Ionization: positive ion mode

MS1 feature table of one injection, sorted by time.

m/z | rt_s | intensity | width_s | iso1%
113.969 | 157 | 4.2e1 | 17 | -
362.210 | 157 | 1.5e1 | 6 | -
398.178 | 157 | 1.4e1 | 4 | -
143.120 | 157 | 8.1e0 | 3 | -
132.109 | 159 | 1.6e1 | 5 | -
110.022 | 159 | 1.0e1 | 5 | -
165.059 | 160 | 3.2e1 | 5 | -
433.201 | 160 | 4.9e1 | 3 | -
102.095 | 160 | 2.4e1 | 4 | -
201.130 | 160 | 1.3e1 | 6 | -
391.226 | 160 | 1.0e1 | 5 | -
123.047 | 161 | 3.2e1 | 3 | -
202.112 | 162 | 3.6e1 | 4 | -
242.105 | 162 | 3.3e1 | 3 | -
130.971 | 162 | 2.4e1 | 24 | -
158.088 | 163 | 1.4e1 | 3 | -
128.954 | 163 | 2.3e1 | 3 | -
189.138 | 163 | 9.1e0 | 3 | -
360.214 | 164 | 1.5e1 | 4 | -
290.180 | 164 | 3.1e1 | 4 | -
331.206 | 164 | 2.0e1 | 5 | -
116.075 | 164 | 1.7e1 | 8 | -
132.104 | 164 | 1.3e1 | 3 | -
331.201 | 165 | 2.1e1 | 5 | -
185.986 | 165 | 1.2e1 | 5 | -
247.139 | 166 | 2.6e1 | 2 | -
159.035 | 166 | 4.8e1 | 3 | -
111.025 | 166 | 1.3e1 | 9 | -
259.054 | 171 | 4.4e1 | 4 | -
159.033 | 172 | 4.4e1 | 3 | -
132.107 | 172 | 3.9e1 | 2 | -
128.956 | 173 | 2.7e1 | 10 | -
189.130 | 173 | 3.1e1 | 4 | -
158.965 | 175 | 3.7e1 | 5 | -
235.151 | 175 | 3.3e1 | 3 | -
113.968 | 175 | 5.1e1 | 32 | -
135.105 | 176 | 4.5e1 | 3 | -
158.007 | 176 | 1.3e1 | 8 | -
116.072 | 177 | 1.2e1 | 10 | -
507.224 | 177 | 9.1e0 | 3 | -
436.079 | 178 | 1.0e1 | 4 | -
235.069 | 179 | 2.6e1 | 3 | -
155.009 | 180 | 2.0e1 | 4 | -
704.188 | 180 | 2.0e1 | 2 | -
169.054 | 180 | 1.3e1 | 6 | -
314.099 | 182 | 2.1e1 | 3 | -
347.204 | 182 | 1.2e1 | 4 | -
136.065 | 182 | 9.0e0 | 4 | -
470.161 | 183 | 8.8e0 | 3 | -
111.025 | 184 | 2.3e1 | 12 | -
916.226 | 185 | 1.3e1 | 3 | -
116.072 | 185 | 1.6e1 | 5 | -
166.092 | 185 | 1.0e1 | 4 | -
155.002 | 186 | 2.3e1 | 9 | -
111.018 | 186 | 1.5e1 | 6 | -
166.088 | 186 | 1.3e1 | 5 | -
147.050 | 187 | 1.0e1 | 5 | -
132.108 | 187 | 8.1e0 | 3 | -
158.965 | 187 | 4.6e1 | 5 | -
128.958 | 188 | 2.0e1 | 4 | -
116.074 | 188 | 1.5e1 | 5 | -
318.176 | 188 | 1.3e1 | 4 | -
111.979 | 188 | 1.0e1 | 7 | -
111.023 | 189 | 2.1e1 | 6 | -
288.198 | 191 | 2.9e1 | 4 | -
100.509 | 191 | 1.0e1 | 10 | -
223.114 | 191 | 4.1e1 | 2 | -
113.972 | 191 | 3.3e1 | 2 | -
155.004 | 191 | 2.3e1 | 6 | -
185.992 | 191 | 1.2e1 | 4 | -
102.096 | 192 | 2.6e1 | 36 | -
192.070 | 192 | 1.9e1 | 2 | -
130.068 | 192 | 1.5e1 | 4 | -
115.968 | 193 | 1.4e1 | 3 | -
309.173 | 193 | 1.9e1 | 3 | -
130.968 | 194 | 2.3e1 | 3 | -
302.131 | 195 | 5.4e1 | 4 | -
111.023 | 196 | 2.2e1 | 10 | -
185.989 | 196 | 1.1e1 | 6 | -
158.965 | 197 | 3.9e1 | 4 | -
342.216 | 197 | 1.8e1 | 2 | -
182.984 | 197 | 8.9e0 | 4 | -
158.968 | 199 | 5.1e1 | 10 | -
111.025 | 199 | 2.2e1 | 9 | -
155.011 | 200 | 2.7e1 | 5 | -
261.153 | 200 | 4.1e1 | 4 | -
589.255 | 200 | 8.1e0 | 4 | -
343.200 | 201 | 1.1e1 | 4 | -
102.096 | 201 | 2.7e1 | 9 | -
568.302 | 201 | 1.5e1 | 3 | -
599.167 | 202 | 5.8e1 | 4 | -
158.010 | 202 | 9.1e0 | 7 | -
581.157 | 202 | 4.3e1 | 2 | -
744.204 | 203 | 1.1e1 | 3 | -
158.004 | 203 | 1.1e1 | 5 | -
551.928 | 204 | 3.9e1 | 3 | -
112.020 | 204 | 1.2e1 | 9 | -
159.968 | 205 | 1.1e1 | 3 | -
458.254 | 205 | 9.1e0 | 5 | -
465.153 | 207 | 1.9e1 | 5 | -
